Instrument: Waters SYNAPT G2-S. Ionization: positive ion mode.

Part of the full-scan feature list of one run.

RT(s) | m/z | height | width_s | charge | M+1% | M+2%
494 | 108.068 | 2.2e2 | 15 | - | - | -
494 | 273.111 | 2.1e2 | 31 | - | - | -
499 | 329.209 | 1.1e3 | 15 | - | - | -
499 | 299.220 | 7.8e2 | 31 | - | - | -
499 | 321.203 | 6.9e2 | 20 | - | - | -
499 | 200.201 | 4.8e2 | 31 | - | - | -
499 | 225.108 | 3.2e2 | 20 | - | - | -
499 | 226.159 | 3.1e2 | 35 | - | - | -
499 | 163.149 | 2.3e2 | 39 | - | - | -
499 | 216.130 | 1.6e2 | 43 | - | - | -
503 | 239.088 | 4.9e2 | 16 | - | - | -
503 | 383.185 | 4.7e2 | 20 | - | - | -
503 | 138.981 | 2.0e2 | 36 | - | - | -
506 | 293.209 | 7.5e2 | 20 | - | - | -
506 | 165.991 | 5.9e2 | 72 | - | - | -
506 | 291.157 | 5.5e2 | 15 | - | - | -
506 | 365.231 | 3.5e2 | 43 | - | - | -
506 | 315.174 | 2.1e2 | 23 | - | - | -
506 | 177.127 | 1.5e2 | 28 | - | - | -
511 | 263.198 | 1.2e3 | 20 | - | - | -
511 | 207.174 | 5.0e2 | 28 | - | - | -
514 | 105.034 | 1.2e3 | 13 | - | - | -
514 | 102.955 | 3.8e2 | 115 | - | - | -
514 | 134.069 | 3.1e2 | 109 | - | - | -
519 | 649.415 | 5.4e2 | 25 | - | - | -
519 | 395.240 | 5.4e2 | 12 | - | - | -
519 | 312.362 | 4.8e2 | 13 | - | - | -
519 | 165.992 | 3.5e2 | 32 | - | - | -
519 | 441.301 | 3.3e2 | 23 | - | - | -
519 | 282.279 | 2.6e2 | 31 | - | - | -
522 | 219.174 | 1.2e3 | 25 | - | - | -
522 | 517.333 | 1.0e3 | 25 | - | - | -
522 | 361.236 | 7.0e2 | 36 | - | - | -
522 | 379.246 | 6.2e2 | 49 | - | - | -
522 | 107.967 | 3.0e2 | 71 | - | - | -
522 | 311.199 | 2.7e2 | 16 | - | - | -
527 | 508.383 | 6.0e2 | 20 | - | - | -
527 | 625.353 | 2.7e2 | 28 | - | - | -
527 | 353.230 | 2.2e2 | 23 | - | - | -
531 | 371.162 | 3.7e2 | 81 | - | - | -
531 | 207.099 | 2.4e2 | 51 | - | - | -
534 | 349.235 | 7.7e2 | 28 | - | - | -
534 | 319.224 | 5.3e2 | 45 | - | - | -
534 | 810.561 | 4.0e2 | 16 | - | - | -
534 | 235.205 | 3.9e2 | 124 | - | - | -
534 | 308.207 | 3.0e2 | 76 | - | - | -
539 | 345.238 | 1.2e3 | 25 | - | - | -
539 | 321.239 | 5.3e2 | 56 | - | - | -
539 | 332.329 | 5.2e2 | 16 | - | - | -
539 | 171.120 | 2.5e2 | 32 | - | - | -
542 | 156.042 | 4.2e2 | 116 | - | - | -
542 | 280.193 | 2.3e2 | 28 | - | - | -
547 | 399.213 | 1.2e3 | 17 | - | - | -
547 | 350.267 | 8.9e2 | 16 | - | - | -
547 | 619.436 | 8.2e2 | 36 | - | - | -
547 | 575.410 | 6.7e2 | 36 | - | - | -
547 | 242.850 | 4.7e2 | 77 | - | - | -
547 | 345.203 | 4.1e2 | 32 | - | - | -
547 | 291.192 | 3.1e2 | 28 | - | - | -
547 | 191.129 | 3.0e2 | 69 | - | - | -
547 | 274.159 | 2.6e2 | 35 | - | - | -
551 | 350.254 | 6.6e2 | 25 | - | - | -
551 | 663.464 | 5.9e2 | 33 | - | - | -
551 | 329.244 | 3.1e2 | 33 | - | - | -
551 | 325.198 | 3.0e2 | 28 | - | - | -
551 | 456.834 | 2.9e2 | 51 | - | - | -
555 | 242.248 | 1.2e3 | 23 | - | - | -
555 | 467.304 | 7.4e2 | 15 | - | - | -
555 | 346.788 | 5.6e2 | 32 | - | - | -
555 | 307.223 | 4.9e2 | 20 | - | - | -
555 | 335.219 | 4.6e2 | 36 | - | - | -
555 | 136.048 | 4.3e2 | 81 | - | - | -
555 | 150.127 | 3.4e2 | 45 | - | - | -
555 | 225.110 | 3.3e2 | 32 | - | - | -
555 | 217.081 | 2.8e2 | 111 | - | - | -
555 | 305.207 | 2.4e2 | 32 | - | - | -
555 | 650.851 | 2.3e2 | 36 | - | - | -
559 | 374.302 | 1.1e3 | 20 | - | - | -
559 | 517.369 | 1.0e3 | 20 | - | - | -
559 | 230.248 | 9.5e2 | 108 | - | - | -
559 | 236.168 | 8.9e2 | 99 | - | - | -
559 | 151.097 | 8.1e2 | 20 | - | - | -
559 | 343.223 | 6.3e2 | 15 | - | - | -
559 | 185.889 | 5.5e2 | 72 | - | - | -
559 | 195.122 | 5.2e2 | 56 | - | - | -
559 | 177.114 | 4.7e2 | 20 | - | - | -
559 | 338.341 | 4.3e2 | 36 | - | - | -
559 | 104.071 | 4.2e2 | 148 | - | - | -
559 | 284.814 | 4.0e2 | 81 | - | - | -
559 | 114.092 | 4.0e2 | 160 | - | - | -
559 | 378.822 | 2.6e2 | 20 | - | - | -
559 | 184.979 | 2.2e2 | 48 | - | - | -
559 | 109.101 | 2.2e2 | 71 | - | - | -
562 | 187.126 | 1.3e3 | 164 | - | - | -
562 | 221.003 | 1.3e3 | 44 | - | - | -
562 | 242.847 | 7.9e2 | 56 | - | - | -
562 | 220.112 | 6.4e2 | 81 | - | - | -
562 | 441.294 | 5.8e2 | 63 | - | - | -
562 | 622.471 | 5.4e2 | 25 | - | - | -
562 | 388.851 | 4.9e2 | 60 | - | - | -
562 | 175.133 | 4.9e2 | 32 | - | - | -
562 | 116.993 | 4.9e2 | 69 | - | - | -
562 | 373.218 | 4.4e2 | 87 | - | - | -
562 | 180.113 | 4.3e2 | 33 | - | - | -
562 | 221.115 | 4.3e2 | 140 | - | - | -
562 | 245.136 | 4.0e2 | 48 | - | - | -
562 | 289.125 | 3.3e2 | 88 | - | - | -
562 | 221.075 | 3.1e2 | 59 | - | - | -
562 | 203.066 | 3.0e2 | 92 | - | - | -
562 | 160.982 | 2.9e2 | 43 | - | - | -
562 | 293.210 | 2.6e2 | 71 | - | - | -
562 | 295.151 | 2.4e2 | 76 | - | - | -
562 | 333.152 | 2.0e2 | 40 | - | - | -
567 | 148.112 | 7.1e2 | 89 | - | - | -
567 | 128.954 | 6.7e2 | 59 | - | - | -
567 | 233.077 | 6.6e2 | 145 | - | - | -
567 | 319.260 | 4.9e2 | 20 | - | - | -
567 | 343.172 | 4.8e2 | 120 | - | - | -
567 | 285.205 | 4.6e2 | 36 | - | - | -
567 | 258.280 | 4.1e2 | 48 | - | - | -
567 | 310.835 | 3.9e2 | 101 | - | - | -
567 | 265.140 | 3.4e2 | 56 | - | - | -
567 | 181.096 | 3.0e2 | 95 | - | - | -
567 | 514.932 | 2.5e2 | 36 | - | - | -
567 | 685.208 | 2.4e2 | 35 | - | - | -
567 | 241.104 | 2.1e2 | 35 | - | - | -
567 | 132.080 | 2.1e2 | 52 | - | - | -
571 | 199.181 | 1.2e3 | 125 | - | - | -
571 | 200.863 | 9.7e2 | 51 | - | - | -
571 | 224.029 | 8.0e2 | 104 | - | - | -
571 | 114.066 | 7.2e2 | 81 | - | - | -
571 | 185.115 | 7.0e2 | 99 | - | - | -
571 | 270.976 | 5.2e2 | 31 | - | - | -
571 | 305.157 | 5.1e2 | 120 | - | - | -
571 | 290.074 | 4.9e2 | 97 | - | - | -
571 | 236.977 | 4.7e2 | 28 | - | - | -
571 | 138.055 | 3.5e2 | 36 | - | - | -
571 | 200.237 | 3.2e2 | 104 | - | - | -
571 | 100.076 | 3.1e2 | 56 | - | - | -
571 | 277.104 | 2.8e2 | 31 | - | - | -
571 | 190.134 | 2.0e2 | 31 | - | - | -
575 | 245.099 | 1.2e3 | 265 | - | - | -
575 | 339.250 | 6.9e2 | 31 | - | - | -
575 | 182.894 | 3.8e2 | 100 | - | - | -
575 | 192.139 | 2.9e2 | 72 | - | - | -
575 | 369.259 | 2.8e2 | 32 | - | - | -
575 | 249.183 | 2.7e2 | 20 | - | - | -
575 | 234.894 | 2.6e2 | 69 | - | - | -
575 | 309.169 | 2.5e2 | 44 | - | - | -
575 | 214.254 | 2.5e2 | 83 | - | - | -
575 | 327.177 | 2.2e2 | 52 | - | - | -
579 | 537.165 | 1.0e3 | 12 | - | - | -
579 | 207.110 | 9.1e2 | 84 | - | - | -
579 | 335.255 | 7.4e2 | 16 | - | - | -
579 | 258.959 | 6.3e2 | 51 | - | - | -
579 | 247.167 | 5.7e2 | 76 | - | - | -
579 | 333.275 | 5.5e2 | 40 | - | - | -
579 | 378.960 | 5.2e2 | 20 | - | - | -
579 | 259.115 | 4.6e2 | 154 | - | - | -
579 | 251.125 | 4.5e2 | 148 | - | - | -
579 | 310.972 | 3.9e2 | 41 | - | - | -
579 | 359.203 | 3.3e2 | 83 | - | - | -
579 | 336.837 | 3.2e2 | 56 | - | - | -
579 | 153.066 | 2.6e2 | 35 | - | - | -
579 | 611.185 | 2.2e2 | 33 | - | - | -
583 | 252.876 | 1.3e3 | 107 | - | - | -
583 | 268.851 | 5.8e2 | 56 | - | - | -
583 | 193.132 | 5.3e2 | 108 | - | - | -
583 | 293.175 | 5.3e2 | 23 | - | - | -
583 | 271.115 | 3.4e2 | 28 | - | - | -
583 | 231.145 | 3.4e2 | 33 | - | - | -
583 | 153.102 | 3.0e2 | 99 | - | - | -
583 | 692.830 | 2.9e2 | 31 | - | - | -
583 | 391.281 | 2.5e2 | 48 | - | - | -
583 | 838.836 | 2.5e2 | 64 | - | - | -
583 | 121.089 | 2.5e2 | 24 | - | - | -
587 | 243.120 | 1.1e3 | 195 | - | - | -
587 | 166.084 | 1.1e3 | 92 | - | - | -
587 | 273.094 | 7.5e2 | 95 | - | - | -
587 | 383.276 | 6.8e2 | 24 | - | - | -
587 | 353.266 | 5.2e2 | 16 | - | - | -
587 | 227.125 | 5.0e2 | 60 | - | - | -
587 | 702.862 | 4.3e2 | 60 | - | - | -
587 | 249.146 | 3.6e2 | 56 | - | - | -
587 | 155.154 | 3.5e2 | 56 | - | - | -
587 | 262.135 | 2.7e2 | 28 | - | - | -
587 | 361.247 | 2.6e2 | 118 | - | - | -
590 | 677.478 | 1.3e3 | 24 | - | - | -
590 | 171.100 | 1.2e3 | 195 | - | - | -
590 | 135.003 | 9.3e2 | 250 | - | - | -
590 | 331.208 | 8.3e2 | 151 | - | - | -
590 | 250.178 | 6.1e2 | 76 | - | - | -
590 | 317.136 | 5.7e2 | 117 | - | - | -
590 | 226.159 | 5.6e2 | 89 | - | - | -
590 | 634.874 | 4.9e2 | 142 | - | - | -
590 | 313.161 | 4.8e2 | 124 | - | - | -
590 | 235.130 | 4.1e2 | 68 | - | - | -
590 | 130.159 | 3.3e2 | 75 | - | - | -
590 | 122.071 | 3.2e2 | 59 | - | - | -
590 | 152.081 | 2.7e2 | 75 | - | - | -
